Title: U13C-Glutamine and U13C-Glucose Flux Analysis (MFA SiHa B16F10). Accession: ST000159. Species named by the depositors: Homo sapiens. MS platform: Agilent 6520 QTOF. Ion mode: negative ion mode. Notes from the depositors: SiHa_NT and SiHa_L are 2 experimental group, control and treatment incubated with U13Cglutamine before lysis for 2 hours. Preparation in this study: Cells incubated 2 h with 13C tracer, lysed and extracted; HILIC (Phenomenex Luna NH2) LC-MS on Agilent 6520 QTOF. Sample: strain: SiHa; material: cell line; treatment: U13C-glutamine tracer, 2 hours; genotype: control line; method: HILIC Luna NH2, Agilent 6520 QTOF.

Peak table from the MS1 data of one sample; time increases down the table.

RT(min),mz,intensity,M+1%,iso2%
16.44,283.266,1.2e3,-,-
16.44,453.019,1.0e3,-,-
16.45,238.995,1.8e3,-,-
16.45,352.861,1.2e3,-,-
16.45,237.994,1.2e3,-,-
16.45,211.080,1.1e3,-,-
16.47,171.067,1.9e3,-,-
16.47,396.864,1.8e3,35,-
16.47,529.049,1.7e3,-,-
16.47,231.029,1.7e3,-,-
16.47,337.002,1.3e3,-,-
16.47,201.021,1.1e3,-,-
16.49,404.045,2.1e3,-,-
16.49,176.985,1.4e3,-,-
16.49,271.100,1.4e3,-,-
16.50,118.944,2.5e3,-,-
16.50,176.048,1.8e3,-,-
16.50,198.957,1.6e3,-,-
16.50,266.942,1.4e3,-,-
16.50,171.007,1.3e3,-,-
16.50,334.863,1.2e3,-,-
16.50,117.012,1.1e3,-,-
16.52,705.991,1.6e3,-,-
16.52,356.994,1.3e3,-,-
16.52,214.923,1.1e3,-,-
16.52,301.122,9.8e2,-,-
16.54,382.100,2.4e3,-,-
16.54,141.017,2.1e3,-,-
16.54,188.961,1.3e3,-,-
16.54,436.968,1.0e3,-,-
16.55,134.921,2.2e3,-,-
16.55,265.084,2.2e3,-,-
16.55,290.871,2.1e3,-,-
16.55,275.097,1.8e3,-,-
16.55,96.969,1.8e3,-,-
16.55,366.928,1.7e3,-,-
16.55,193.057,1.3e3,-,-
16.57,274.892,2.0e3,-,-
16.57,261.045,1.5e3,-,-
16.57,461.293,1.1e3,-,-
16.59,289.037,2.6e3,-,-
16.59,155.950,2.1e3,-,-
16.59,146.044,1.8e3,-,-
16.59,350.845,1.3e3,-,-
16.60,386.113,1.2e3,-,-
16.60,88.990,1.1e3,-,-
16.60,157.125,9.5e2,-,-
16.62,354.048,2.5e3,31,-
16.62,337.900,1.2e3,-,-
16.62,287.952,1.2e3,-,-
16.62,254.896,9.3e2,-,-
16.64,174.052,1.9e3,-,-
16.64,150.032,1.3e3,-,-
16.64,339.073,9.9e2,-,-
16.65,208.935,2.5e3,-,-
16.65,270.935,1.9e3,-,-
16.65,176.929,1.4e3,-,-
16.65,335.902,1.3e3,-,-
16.65,145.017,1.1e3,-,-
16.67,322.047,1.8e3,-,-
16.67,324.037,1.3e3,-,-
16.67,135.027,1.1e3,-,-
16.67,345.014,9.8e2,-,-
16.67,122.028,9.4e2,-,-
16.69,214.917,1.7e3,-,-
16.70,368.034,1.1e3,-,-
16.70,386.030,9.5e2,-,-
16.72,200.987,1.7e3,-,-
16.72,304.063,1.4e3,-,-
16.74,310.900,3.1e3,26,-
16.74,285.104,1.1e3,-,-
16.74,475.303,1.1e3,40,-
16.75,193.055,1.2e3,-,-
16.75,192.070,1.0e3,-,-
16.77,234.923,3.1e3,-,-
16.77,236.866,1.1e3,-,-
16.77,130.087,1.1e3,-,-
16.77,211.078,1.1e3,-,-
16.77,140.938,9.5e2,-,-
16.79,121.030,3.2e3,-,-
16.79,352.858,1.6e3,-,-
16.79,156.986,1.4e3,-,-
16.79,233.046,1.3e3,-,-
16.79,155.062,9.4e2,-,-
16.80,384.011,1.6e3,-,-
16.80,204.913,1.6e3,-,-
16.80,253.024,1.5e3,-,-
16.80,405.157,1.3e3,38,-
16.80,325.022,1.1e3,-,-
16.82,416.272,1.4e3,-,-
16.82,152.930,9.8e2,-,-
16.84,174.056,2.0e3,-,-
16.84,370.868,1.4e3,-,-
16.84,289.055,1.1e3,-,-
16.84,364.890,1.1e3,-,-
16.85,285.046,1.0e3,-,-
16.87,236.024,1.8e3,-,-
16.87,293.891,1.7e3,-,-
16.87,354.043,1.5e3,-,-
16.87,432.264,1.2e3,-,-
16.87,196.993,1.1e3,-,-
16.89,254.897,1.0e3,-,-
16.89,311.901,9.5e2,-,-
16.90,236.865,1.5e3,-,-
16.90,157.123,1.3e3,-,-
16.90,475.298,1.2e3,-,-
16.92,214.913,1.8e3,-,-
16.92,247.045,1.5e3,-,-
16.92,134.972,1.4e3,-,-
16.94,238.872,1.5e3,-,-
16.95,234.921,2.7e3,-,-
16.95,240.871,2.0e3,-,-
16.95,285.098,1.3e3,-,-
16.95,257.928,9.7e2,-,-
16.97,196.908,2.0e3,-,-
16.97,220.888,1.8e3,-,-
16.97,237.871,1.3e3,-,-
16.97,587.304,1.1e3,-,-
16.97,192.950,1.0e3,-,-
16.99,601.323,1.6e3,45,-
17.00,588.074,2.4e3,-,-
17.00,212.913,1.9e3,-,-
17.02,270.930,1.7e3,-,-
17.02,350.860,1.1e3,-,-
17.02,254.958,1.1e3,-,-
17.02,459.298,9.9e2,-,-
17.04,294.888,1.4e3,-,-
17.04,693.064,1.4e3,44,28
17.04,195.037,1.3e3,-,-
17.04,307.576,1.3e3,-,-
17.04,323.031,1.2e3,-,-
17.04,459.308,1.1e3,-,-
17.04,233.043,9.7e2,-,-
17.05,304.061,2.2e3,-,-
17.05,604.069,2.1e3,-,-
17.05,635.126,1.9e3,33,-
17.05,709.037,1.9e3,-,-
17.07,253.021,1.5e3,-,-
17.07,673.082,1.5e3,-,-
17.07,390.250,1.0e3,-,-
17.07,283.263,1.0e3,-,-
17.07,725.010,9.5e2,-,-
17.07,152.933,9.3e2,-,-
17.09,687.056,3.1e3,31,-
17.09,655.109,1.9e3,34,23
17.09,255.234,1.6e3,-,-
17.09,338.058,1.0e3,-,-
17.10,258.922,2.9e3,-,-
17.10,288.912,1.5e3,-,-
17.10,177.037,1.3e3,-,-
17.10,654.117,1.3e3,-,-
17.10,405.156,1.1e3,37,-
17.10,208.071,1.1e3,-,-
17.10,325.020,1.0e3,-,-
17.12,672.085,1.6e3,-,-
17.12,128.035,1.4e3,-,-
17.12,116.071,1.2e3,-,-
17.14,689.057,1.3e3,28,-
17.14,337.897,1.1e3,-,-
17.14,638.141,9.4e2,-,-
17.15,233.047,1.1e3,-,-
17.15,283.266,1.0e3,-,-
17.17,195.032,1.4e3,-,-
17.17,247.041,1.4e3,-,-
17.17,192.955,1.4e3,-,-
17.17,275.108,1.2e3,-,-
17.17,227.201,1.0e3,-,-
17.19,259.023,1.7e3,-,-
17.19,307.578,1.4e3,-,-
17.19,405.161,1.1e3,-,-
17.20,271.098,1.4e3,-,-
17.22,256.896,1.3e3,-,-
17.24,151.062,1.8e3,-,-
17.25,370.864,1.3e3,-,-
17.25,338.895,1.1e3,-,-
17.27,291.030,1.7e3,-,-
17.27,132.031,1.3e3,-,-
17.29,311.094,2.2e3,-,-
17.29,370.019,9.8e2,-,-
17.30,270.931,1.7e3,-,-
17.30,271.095,1.5e3,-,-
17.30,436.971,9.8e2,-,-
17.32,216.925,1.4e3,-,-
17.32,254.956,1.1e3,-,-
17.34,294.883,2.5e3,-,-
17.34,354.854,1.2e3,-,-
17.34,1041.040,9.8e2,-,-
17.34,136.044,9.6e2,-,-
17.35,78.960,2.5e3,-,-
17.35,338.890,1.5e3,-,-
17.35,290.879,1.3e3,-,-
17.35,236.908,1.2e3,-,-
17.35,410.813,1.2e3,-,-
17.37,330.892,2.1e3,23,-
17.37,96.971,1.7e3,-,-
17.37,408.805,1.2e3,-,-
17.37,275.104,1.2e3,-,-
17.39,176.981,1.9e3,-,-
17.39,214.923,1.8e3,-,-
17.39,230.912,1.5e3,-,-
